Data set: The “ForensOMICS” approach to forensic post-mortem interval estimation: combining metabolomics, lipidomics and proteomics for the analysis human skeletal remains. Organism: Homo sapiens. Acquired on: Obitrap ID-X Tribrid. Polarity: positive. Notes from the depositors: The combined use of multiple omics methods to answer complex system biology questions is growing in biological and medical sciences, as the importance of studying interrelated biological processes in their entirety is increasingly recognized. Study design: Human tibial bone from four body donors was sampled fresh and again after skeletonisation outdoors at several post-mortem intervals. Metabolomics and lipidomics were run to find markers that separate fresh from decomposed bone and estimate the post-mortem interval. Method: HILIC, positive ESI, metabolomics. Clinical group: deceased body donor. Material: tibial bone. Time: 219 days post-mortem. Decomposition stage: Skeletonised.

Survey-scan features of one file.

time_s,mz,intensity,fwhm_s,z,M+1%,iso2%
124,570.7117,2.4e5,2,-,-,-
124,140.9953,1.8e5,5,-,-,-
124,186.9805,1.7e5,3,-,-,-
124,481.2615,1.6e5,3,-,-,-
124,412.7829,1.3e5,3,-,-,-
124,362.1053,1.2e5,5,-,-,-
124,141.9830,1.2e5,4,-,-,-
124,298.2735,1.2e5,9,-,-,-
124,172.1328,1.1e5,3,-,-,-
124,211.1074,8.9e4,10,-,-,-
124,451.8142,8.6e4,3,-,-,-
124,485.8114,7.2e4,6,-,-,-
124,180.1016,6.7e4,7,-,-,-
125,437.2355,2.2e5,3,-,-,-
125,418.3679,1.8e5,5,-,-,-
125,415.2537,1.7e5,5,-,-,-
125,272.2579,1.6e5,8,-,-,-
125,252.1590,8.3e4,3,-,-,-
125,246.2422,8.0e4,5,-,-,-
125,371.3269,2.0e5,3,-,-,-
125,267.1702,8.2e4,4,-,-,-
125,197.0917,5.2e4,6,-,-,-
125,340.2843,4.6e4,8,-,-,-
126,598.0848,6.7e4,6,-,-,-
126,314.2683,5.8e4,9,-,-,-
126,198.1273,1.1e5,7,-,-,-
126,233.0915,3.1e4,2,-,-,-
128,372.2593,1.2e5,4,-,-,-
128,540.3290,9.2e4,5,-,-,-
128,229.1178,6.6e4,4,-,-,-
128,196.1076,5.9e4,6,-,-,-
128,365.1573,5.0e4,3,-,-,-
128,150.0546,4.2e4,3,-,-,-
128,199.1073,6.0e4,5,-,-,-
128,475.2947,4.0e4,5,-,-,-
129,328.2322,2.1e5,3,-,-,-
129,452.2777,1.1e5,4,-,-,-
129,650.3946,1.0e5,5,-,-,-
129,227.1022,1.0e5,3,-,-,-
129,562.3423,9.5e4,5,2,63,-
129,177.1020,8.3e4,4,-,-,-
129,147.0913,8.3e4,5,-,-,-
129,519.0415,7.1e4,8,-,-,-
129,472.2746,6.4e4,4,-,-,-
129,464.4304,6.3e4,38,-,-,-
129,342.2121,6.1e4,5,-,-,-
129,666.1299,5.9e4,19,-,-,-
129,244.1288,5.6e4,4,-,-,-
129,754.4410,4.7e4,5,-,-,-
129,228.1953,4.5e4,28,-,-,-
129,265.1152,4.5e4,3,-,-,-
129,216.1954,4.2e4,4,-,-,-
129,549.3934,4.2e4,5,-,-,-
129,474.7920,3.8e4,3,-,-,-
129,331.0016,3.4e4,22,-,-,-
129,268.1285,3.3e4,3,-,-,-
129,290.2683,9.7e4,3,-,-,-
129,636.4450,9.3e4,22,-,-,-
129,277.1043,8.5e4,3,-,-,-
129,628.3819,7.7e4,6,2,59,-
129,690.9958,7.1e4,7,-,-,-
129,321.1305,6.0e4,3,-,-,-
129,760.4618,4.9e4,22,-,-,-
129,789.6117,4.6e4,33,-,-,-
129,151.0863,4.5e4,5,-,-,-
129,253.1178,3.9e4,4,-,-,-
129,172.9766,3.9e4,8,-,-,-
129,111.0550,3.7e4,7,-,-,-
129,186.2213,3.6e4,4,-,-,-
130,256.1749,2.3e5,3,-,-,-
130,152.0815,1.7e5,4,-,-,-
130,233.0781,1.5e5,3,-,-,-
130,822.0712,1.4e5,6,-,-,-
130,430.2643,1.4e5,5,-,-,-
130,721.5057,1.3e5,19,-,-,-
130,155.1540,1.3e5,8,-,-,-
130,584.3560,1.2e5,4,2,50,-
130,727.0244,1.1e5,12,-,-,-
130,496.3035,1.1e5,4,-,-,-
130,778.5459,1.0e5,5,-,-,-
130,563.7368,1.0e5,6,-,-,-
130,182.1899,1.0e5,7,-,-,-
130,179.1539,1.0e5,3,-,-,-
130,817.6424,9.6e4,20,-,-,-
130,744.5824,9.6e4,8,-,-,-
130,297.2013,9.3e4,2,-,-,-
130,606.3684,9.1e4,5,-,-,-
130,923.6361,8.7e4,5,-,-,-
130,327.2273,8.7e4,4,-,-,-
130,301.1867,8.4e4,3,-,-,-
130,539.7177,8.2e4,8,-,-,-
130,300.1548,7.8e4,5,-,-,-
130,153.1383,7.7e4,8,-,-,-
130,666.3898,7.7e4,5,-,-,-
130,597.7503,7.4e4,3,-,-,-
130,386.2385,7.1e4,4,-,-,-
130,253.1906,7.1e4,6,-,-,-
130,241.1834,7.1e4,4,-,-,-
130,710.4156,6.7e4,3,-,-,-
130,273.1439,6.7e4,4,-,-,-
130,167.1539,6.6e4,7,-,-,-
130,672.4086,6.3e4,9,-,-,-
130,235.1800,6.3e4,5,-,-,-
130,425.3120,5.9e4,2,-,-,-
130,270.1443,5.8e4,7,-,-,-
130,240.2315,5.8e4,4,-,-,-
130,244.2267,5.7e4,6,-,-,-
130,612.4256,5.7e4,7,-,-,-
130,164.1431,5.5e4,7,-,-,-
130,578.3374,5.4e4,6,-,-,-
130,223.1800,5.3e4,6,-,-,-
130,735.0215,5.2e4,43,-,-,-
130,357.1766,5.2e4,3,-,-,-
130,543.3395,4.7e4,32,-,-,-
130,245.1853,4.6e4,4,-,-,-
130,716.4355,3.9e4,19,-,-,-
130,710.4939,3.8e4,5,-,-,-
130,255.1335,3.6e4,4,-,-,-
130,651.7891,3.5e4,20,-,-,-
130,994.7501,3.5e4,6,-,-,-
131,376.3211,2.1e5,5,1,32,-
131,107.0700,4.9e4,4,-,-,-
131,279.2062,4.2e4,3,-,-,-
131,188.0815,4.1e4,3,-,-,-
131,274.1181,4.1e4,3,-,-,-
131,496.3392,3.9e4,5,-,-,-
131,489.8059,1.3e5,6,-,-,-
131,267.1313,1.0e5,4,-,-,-
131,298.1855,6.2e4,17,-,-,-
131,622.3632,5.7e4,8,-,-,-
131,513.8203,3.5e4,5,-,-,-
131,454.7873,3.4e4,2,-,-,-
131,166.0972,3.4e4,5,-,-,-
132,524.7080,9.6e4,9,-,-,-
132,195.1487,8.5e4,5,-,-,-
132,519.3762,4.4e4,6,-,-,-
132,901.6239,8.3e4,12,-,-,-
132,722.5088,8.1e4,15,-,-,-
132,303.2021,7.8e4,3,-,-,-
132,167.1064,6.6e4,5,-,-,-
132,408.2516,6.3e4,9,-,-,-
132,174.1850,4.5e4,6,-,-,-
132,397.2810,3.4e4,4,-,-,-
133,141.1383,1.9e5,6,-,-,-
133,636.7794,1.6e5,2,-,-,-
133,227.1750,1.5e5,5,-,-,-
133,650.5110,1.3e5,5,1,38,-
133,880.1123,1.3e5,15,-,-,-
133,290.2070,9.4e4,3,-,-,-
133,964.7125,8.8e4,13,-,-,-
133,165.1383,8.6e4,8,-,-,-
133,175.1226,8.2e4,5,-,-,-
133,102.1275,7.3e4,25,-,-,-
133,316.2840,7.2e4,6,-,-,-
133,231.1698,6.5e4,5,-,-,-
133,235.1548,5.3e4,3,-,-,-
133,289.2368,4.9e4,7,-,-,-
133,837.0892,4.9e4,4,-,-,-
133,745.5847,4.6e4,5,-,-,-
133,255.0947,4.3e4,3,-,-,-
133,580.9304,4.3e4,13,-,-,-
133,150.1275,4.0e4,8,-,-,-
133,661.4875,3.8e4,8,-,-,-
133,208.1077,3.6e4,5,-,-,-
133,462.2908,3.5e4,3,-,-,-
133,330.2633,3.3e4,6,-,-,-
133,297.2419,3.2e4,12,-,-,-
133,636.4956,2.0e5,7,-,-,-
134,182.0920,7.9e4,13,-,-,-
134,798.5481,6.9e4,6,-,-,-
134,822.5722,4.7e4,7,-,-,-
134,186.2212,3.4e4,10,-,-,-
134,418.2645,3.3e4,2,-,-,-
135,191.0923,9.4e4,5,-,-,-
135,139.1227,2.1e5,8,-,-,-
135,622.4798,1.0e5,8,1,46,-
135,181.1332,8.5e4,8,-,-,-
135,637.4987,7.3e4,6,-,-,-
135,492.3768,5.0e4,6,-,-,-
135,163.1227,4.1e4,9,-,-,-
135,129.1384,4.1e4,6,-,-,-
135,197.1645,3.7e4,10,-,-,-
135,173.1070,3.5e4,6,-,-,-
135,295.2263,3.4e4,12,-,-,-
136,173.4619,1.3e5,3,-,-,-
136,612.7601,6.1e4,7,-,-,-
136,784.5320,3.6e4,8,-,-,-
136,608.0976,3.7e4,6,-,-,-
137,340.2593,1.5e5,5,-,-,-
137,217.1543,1.3e5,7,-,-,-
137,214.1182,1.1e5,5,-,-,-
137,924.1387,8.0e4,22,-,-,-
137,877.6631,7.4e4,18,-,-,-
137,569.0686,6.7e4,9,-,-,-
137,627.4353,5.7e4,18,-,-,-
137,608.4640,5.4e4,14,1,54,-
137,305.3028,4.9e4,11,-,-,-
137,521.3272,4.9e4,6,-,-,-
137,214.1798,4.8e4,11,-,-,-
137,434.3627,4.8e4,11,-,-,-
137,705.5131,4.3e4,5,-,-,-
137,510.4356,3.8e4,4,-,-,-
137,226.1224,3.7e4,2,-,-,-
137,130.1531,3.7e4,5,-,-,-
137,695.4805,3.7e4,5,-,-,-
138,578.4131,1.0e5,14,-,-,-
138,583.7436,4.8e4,16,-,-,-
138,420.4048,4.2e4,38,-,-,-
138,592.4187,2.1e5,13,-,-,-
138,800.0575,1.4e5,32,2,74,-
138,879.6105,1.4e5,8,-,-,-
138,708.5105,1.4e5,10,1,49,-
138,843.5814,1.1e5,12,1,61,-
138,436.3994,7.2e4,5,-,-,-
138,196.0965,6.5e4,5,-,-,-
138,815.0760,6.4e4,9,-,-,-
138,668.9828,6.3e4,12,-,-,-
138,793.5636,5.9e4,3,-,-,-
138,607.4566,5.9e4,4,-,-,-
138,550.9195,5.6e4,13,-,-,-
138,892.5399,5.4e4,21,-,-,-
138,422.3841,5.4e4,6,-,-,-
138,695.5097,5.3e4,4,-,-,-
138,950.7235,5.0e4,29,-,-,-
138,629.4695,4.5e4,6,-,-,-
138,980.5922,4.2e4,9,-,-,-
138,968.1650,4.1e4,10,-,-,-
138,651.4830,3.8e4,4,-,-,-
138,600.4306,3.5e4,8,-,-,-
138,186.1122,3.3e4,6,-,-,-
139,326.3776,2.5e5,13,1,24,-
139,568.4772,7.6e4,21,-,-,-
139,154.0860,4.8e4,5,-,-,-
139,238.1644,4.5e4,7,-,-,-
139,936.5660,4.3e4,4,-,-,-
139,728.5875,1.7e5,5,-,-,-
139,534.0516,1.7e5,10,-,-,-
139,992.7440,1.6e5,20,1,67,-
139,836.5874,1.3e5,14,-,-,-
139,902.1255,1.1e5,15,-,-,-
139,749.0372,8.9e4,46,-,-,-
139,651.1203,8.7e4,4,-,-,-
139,865.5947,8.5e4,10,-,-,-
139,945.6497,8.1e4,5,-,-,-
139,624.9568,6.7e4,9,-,-,-
139,466.4100,5.2e4,8,-,-,-
139,564.0706,5.0e4,10,-,-,-
139,597.5120,4.9e4,35,-,-,-
139,600.4674,4.9e4,16,-,-,-
139,198.1121,4.7e4,10,-,-,-
139,499.3134,4.7e4,5,-,-,-
139,392.3735,4.5e4,8,-,-,-
139,695.1465,4.2e4,9,-,-,-
139,888.6111,4.0e4,9,-,-,-
139,727.5261,3.8e4,9,-,-,-
139,364.3419,3.7e4,6,-,-,-
139,627.7700,3.6e4,5,-,-,-
139,582.5929,3.5e4,8,-,-,-
139,460.2750,3.4e4,6,-,-,-
139,254.1955,3.4e4,8,-,-,-
139,509.4602,3.3e4,5,-,-,-
139,664.4557,3.3e4,3,-,-,-
139,129.1020,3.1e4,13,-,-,-
140,539.3832,1.1e5,38,-,-,-
140,453.3434,8.1e4,10,-,-,-
140,665.7954,4.5e4,16,-,-,-
142,622.1035,1.3e5,9,-,-,-
142,583.0746,1.0e5,12,3,78,-
142,180.1016,6.0e4,6,-,-,-
142,680.8057,5.7e4,8,-,-,-
142,127.0580,4.8e4,79,-,-,-
142,135.0550,3.7e4,9,-,-,-
142,253.0792,3.4e4,2,-,-,-
142,160.0965,3.9e4,5,-,-,-
143,858.0991,1.7e5,12,-,-,-
143,844.0833,8.9e4,28,-,-,-
143,887.6081,6.8e4,5,2,77,-
143,172.0965,5.3e4,19,-,-,-
143,275.1019,4.7e4,5,-,-,-
143,253.1642,4.3e4,9,-,-,-
143,416.2490,4.1e4,6,-,-,-
143,779.0473,4.1e4,6,-,-,-
143,372.2232,3.8e4,8,-,-,-
143,328.1959,3.3e4,5,-,-,-
143,866.0965,8.0e4,6,-,-,-
143,965.7160,6.0e4,5,-,-,-
143,637.1136,5.9e4,7,-,-,-
143,385.3789,4.7e4,4,-,-,-
143,602.9425,4.6e4,2,-,-,-
143,168.0764,4.5e4,14,-,-,-
143,312.1547,4.2e4,6,-,-,-
143,946.1523,4.0e4,18,-,-,-
143,100.0754,3.9e4,5,-,-,-
143,641.7766,3.8e4,7,-,-,-
143,439.3821,3.5e4,3,-,-,-
143,701.5593,3.4e4,8,-,-,-
143,683.4992,3.3e4,12,-,-,-
143,656.4517,3.1e4,10,-,-,-
144,152.0703,9.8e4,10,-,-,-
144,578.3376,5.3e4,6,-,-,-
144,344.1813,4.6e4,5,-,-,-
144,223.1171,3.2e4,7,-,-,-
144,690.4939,1.6e5,39,-,-,-
144,534.3113,8.4e4,6,-,-,-
144,253.1176,4.6e4,5,-,-,-
144,241.1043,4.4e4,5,-,-,-
144,598.4188,4.3e4,14,-,-,-
145,729.5911,6.3e4,20,-,-,-
145,369.2497,5.8e4,8,-,-,-
145,334.0736,5.4e4,2,-,-,-
145,431.3115,5.0e4,4,-,-,-
145,239.1022,4.1e4,6,-,-,-
145,587.3658,4.1e4,11,-,-,-
145,184.0964,4.0e4,11,-,-,-
145,186.1120,3.9e4,2,-,-,-
145,183.1012,3.8e4,9,-,-,-
145,175.0962,3.5e4,29,-,-,-
145,265.1162,3.3e4,6,-,-,-
146,211.1074,1.0e5,8,-,-,-
146,197.0917,5.4e4,9,-,-,-
146,130.1336,3.8e4,6,-,-,-
146,243.1334,1.9e5,7,-,-,-
146,125.1070,1.7e5,6,-,-,-
146,300.2890,1.1e5,3,-,-,-
146,245.1127,1.1e5,4,-,-,-
146,490.2853,9.9e4,6,-,-,-
146,197.1270,9.6e4,7,-,-,-
146,227.1386,8.8e4,9,-,-,-
146,227.1021,8.2e4,4,-,-,-
146,231.1699,7.8e4,9,-,-,-
146,122.0961,7.6e4,9,-,-,-
146,651.4548,7.1e4,21,-,-,-
146,267.0948,6.6e4,5,-,-,-
146,286.1392,6.4e4,10,-,-,-
146,223.1073,6.3e4,12,-,-,-
146,666.4666,6.3e4,8,-,-,-
146,221.0916,6.0e4,5,-,-,-
146,161.1070,6.0e4,11,-,-,-
146,641.5382,5.4e4,20,-,-,-
146,380.3369,4.9e4,3,-,-,-
146,627.1009,4.8e4,19,-,-,-
146,241.1535,4.8e4,9,-,-,-
146,111.0550,4.3e4,8,-,-,-
146,114.0547,4.3e4,9,-,-,-
146,261.1227,4.1e4,7,-,-,-
146,140.1431,4.1e4,5,-,-,-
146,244.1287,3.9e4,5,-,-,-
146,203.0808,3.8e4,13,-,-,-
146,164.0702,3.6e4,14,-,-,-
146,130.0860,3.5e4,13,-,-,-
146,208.0965,3.5e4,3,-,-,-
146,241.1178,3.3e4,12,-,-,-
147,128.0703,6.4e4,8,-,-,-
147,177.1020,5.4e4,5,-,-,-
147,272.1236,5.0e4,9,-,-,-
147,401.7635,3.9e4,5,-,-,-
147,183.0761,3.2e4,7,-,-,-
147,467.3005,1.2e5,4,2,36,-
147,533.3397,9.0e4,6,2,56,-
147,784.4889,4.5e4,4,-,-,-
147,267.2061,3.9e4,6,-,-,-
148,305.1566,1.9e5,7,-,-,-
148,652.4103,1.8e5,5,1,38,-
148,349.1830,1.4e5,5,-,-,-
148,696.4366,1.3e5,5,1,29,-
148,599.3788,1.2e5,6,2,62,-
148,643.4048,1.1e5,6,2,69,-
148,555.3523,1.1e5,6,2,69,-
148,511.3265,9.9e4,8,2,56,-
148,371.2276,9.7e4,7,-,-,-
148,489.3139,9.5e4,6,-,-,-
148,508.3246,9.1e4,7,-,-,-
148,423.2749,8.2e4,5,2,66,-
148,446.2592,8.2e4,8,-,-,-
148,415.2539,5.7e4,5,-,-,-
148,445.7895,5.6e4,4,-,-,-
148,577.8675,5.4e4,6,-,-,-
148,372.2592,4.9e4,12,-,-,-
148,437.2356,4.5e4,2,-,-,-
148,164.1430,4.2e4,6,-,-,-
148,190.0971,3.8e4,3,-,-,-
148,828.5147,3.7e4,3,-,-,-
149,284.2062,2.1e5,12,-,-,-
149,621.3920,1.5e5,6,2,57,-
149,453.7847,1.4e5,9,-,-,-
149,665.4181,1.3e5,7,2,63,-
149,188.2006,1.1e5,5,-,-,-
149,256.1749,9.9e4,7,-,-,-
149,740.4632,9.0e4,4,-,-,-
149,393.2099,8.0e4,3,-,-,-
149,233.0781,7.0e4,13,-,-,-
149,512.8215,6.9e4,5,-,-,-
149,179.1539,6.5e4,6,-,-,-
149,210.1274,6.0e4,6,-,-,-
149,146.0597,5.2e4,9,-,-,-
149,182.1900,4.4e4,6,-,-,-
149,379.2489,4.3e4,3,-,-,-
149,274.2735,4.2e4,3,-,-,-
149,195.1121,4.1e4,6,-,-,-
149,199.1073,3.6e4,10,-,-,-
